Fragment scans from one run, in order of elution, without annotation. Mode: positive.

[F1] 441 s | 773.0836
strong (>30%): 399.2879
medium (5-30%): 359.2962 360.2956 400.2907
weak (<5%): 195.1417 341.2815 357.2728 401.2996 417.3041 557.4165 755.5259 756.5363

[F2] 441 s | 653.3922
strong (>30%): 653.3880
medium (5-30%): 650.4482
weak (<5%): 178.8960 415.2523 595.3825 596.3945 645.3857 651.4116 651.4610

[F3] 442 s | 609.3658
strong (>30%): 609.3609
medium (5-30%): 313.1561 325.1539 606.4222
weak (<5%): 202.0843 246.1160 315.1728 323.1429 397.2472 415.2463 433.2538 451.2747 481.9768 551.2391 551.3303 567.2161 607.4293

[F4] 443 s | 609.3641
strong (>30%): 609.3620
medium (5-30%): 202.0822 313.1553 325.1548 606.4227
weak (<5%): 136.9210 142.9381 315.1594 319.2395 326.1515 370.2015 445.8173 502.0975 551.3508 607.4329

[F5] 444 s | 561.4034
strong (>30%): 561.3958
medium (5-30%): 220.9387
weak (<5%): 188.9212 301.1613

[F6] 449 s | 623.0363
strong (>30%): 540.0065 623.0353
medium (5-30%): 331.9559 393.9728 475.9908 477.9901 558.0143
weak (<5%): 351.9608 415.9784 455.9897 541.0096

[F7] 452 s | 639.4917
strong (>30%): 339.2210 357.2315
medium (5-30%): 321.2123 340.2244 358.2338 375.2405 376.2431 639.4880
weak (<5%): 322.2205 341.2220 359.2369 459.2057 509.4966 624.3688

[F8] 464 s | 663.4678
strong (>30%): 663.4626
medium (5-30%): 273.9490 343.2185
weak (<5%): 607.3889

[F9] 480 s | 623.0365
strong (>30%): 540.0052 623.0330
medium (5-30%): 331.9529 393.9728 413.9784 415.9764 455.9889 475.9913 477.9888 541.0131 558.0174
weak (<5%): 287.9575 289.9440 478.9887

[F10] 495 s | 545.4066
strong (>30%): 545.4029
weak (<5%): 97.0611

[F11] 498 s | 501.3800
strong (>30%): 501.3734
medium (5-30%): 90.9781
weak (<5%): 80.9543

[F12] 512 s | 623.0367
strong (>30%): 540.0062 623.0321
medium (5-30%): 289.9455 351.9609 373.9650 393.9706 395.9637 413.9768 415.9734 455.9877 475.9938 477.9894 494.0002 541.0122 558.0145
weak (<5%): 125.9920 204.9758 269.9391 331.9594 352.9543 353.9586 559.0107

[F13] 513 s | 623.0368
strong (>30%): 477.9906 540.0076 623.0305
medium (5-30%): 125.9948 331.9553 393.9706 413.9748 415.9707 455.9850 475.9949 478.9818 541.0096 558.0158 559.0162

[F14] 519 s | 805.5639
strong (>30%): 805.5577
weak (<5%): 111.0491

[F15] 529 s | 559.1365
strong (>30%): 559.1302
medium (5-30%): 184.8932
weak (<5%): 80.9479 287.0156 300.0593 320.0750

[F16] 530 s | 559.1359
strong (>30%): 559.1314
weak (<5%): 73.0464 80.9479 90.9755 184.8950 356.0739 357.0710 519.2587

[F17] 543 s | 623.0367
strong (>30%): 540.0046 623.0305
medium (5-30%): 291.9394 331.9548 351.9576 393.9724 395.9639 413.9753 415.9717 455.9859 475.9966 477.9933 541.0139 558.0176 559.0195
weak (<5%): 373.9668 411.9765

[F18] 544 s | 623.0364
strong (>30%): 477.9881 540.0055 623.0323
medium (5-30%): 333.9447 351.9581 393.9678 413.9784 415.9771 455.9865 475.9930 558.0144
weak (<5%): 287.9506 289.9413 331.9569 353.9597 494.0079

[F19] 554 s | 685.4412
strong (>30%): 685.4344
weak (<5%): 125.0921 181.0855 184.8858

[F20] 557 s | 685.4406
strong (>30%): 685.4383
weak (<5%): 411.2534 683.3478

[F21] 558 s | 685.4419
strong (>30%): 685.4352
weak (<5%): 182.9789 184.8893 216.9286 223.0963 446.7123

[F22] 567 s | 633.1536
strong (>30%): 633.1489
medium (5-30%): 357.0648
weak (<5%): 216.9247

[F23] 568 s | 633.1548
strong (>30%): 633.1495
weak (<5%): 155.1084 216.9279 223.0621 224.0640 225.0606 281.0525 285.0110 300.0627 301.0606 344.0227 355.0674 356.0655 357.0695 358.0629 359.0694 361.0344 371.1039 431.0815 604.8099 629.4847

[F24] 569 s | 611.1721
strong (>30%): 73.0488 223.0655 285.0102 355.0705 356.0739 357.0699 359.0302 371.0998
medium (5-30%): 149.0434 224.0630 225.0401 267.0011 268.9948 281.0552 286.0162 287.0203 299.0608 303.0164 341.0261 360.0290 372.1066 429.0848

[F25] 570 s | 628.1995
strong (>30%): 223.0679 225.0470 285.0092 299.0610 355.0688 356.0709 371.1064
medium (5-30%): 73.0483 80.9501 207.0388 224.0676 266.9989 281.0523 286.0112 300.0667 341.0116 357.0680 359.0249 372.1007 373.0806 429.0842 431.0918

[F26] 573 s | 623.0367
strong (>30%): 477.9894 540.0070 558.0165 623.0320
medium (5-30%): 331.9540 351.9606 393.9703 395.9700 413.9762 415.9689 455.9871 457.9867 475.9931 478.9926 541.0073
weak (<5%): 125.9941 184.8905 274.9325 289.9442 291.9409 353.9528 559.0284

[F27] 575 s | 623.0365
strong (>30%): 540.0075 558.0189 623.0313
medium (5-30%): 393.9749 413.9776 415.9763 455.9851 475.9965 477.9893 541.0149
weak (<5%): 288.9382 289.9369 329.9557 331.9480 354.9427 391.9742 411.9817 457.9870 559.0289 602.0267

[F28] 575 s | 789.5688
strong (>30%): 789.5645
weak (<5%): 295.1576

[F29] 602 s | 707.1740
strong (>30%): 707.1683
medium (5-30%): 355.0638
weak (<5%): 216.9267 223.0621 259.0630 297.0859 299.0613 355.0385 357.0688 361.0269 446.7090 551.3411 560.9754 663.4482

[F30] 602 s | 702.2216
strong (>30%): 223.0661 355.0711 356.0731 371.1021
medium (5-30%): 73.0470 225.0456 268.9763 281.0531 285.0071 286.0099 297.0914 299.0579 301.0649 341.0174 357.0684 359.0289 360.0298 375.0813 429.0874 430.0857 431.0808 445.1216

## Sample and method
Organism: Homo sapiens
Acquired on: maXis
Preparation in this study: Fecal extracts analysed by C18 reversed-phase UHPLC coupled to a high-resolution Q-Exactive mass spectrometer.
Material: feces
Clinical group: Crohn's disease
Data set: IBD Severity Part 2 Human Samples
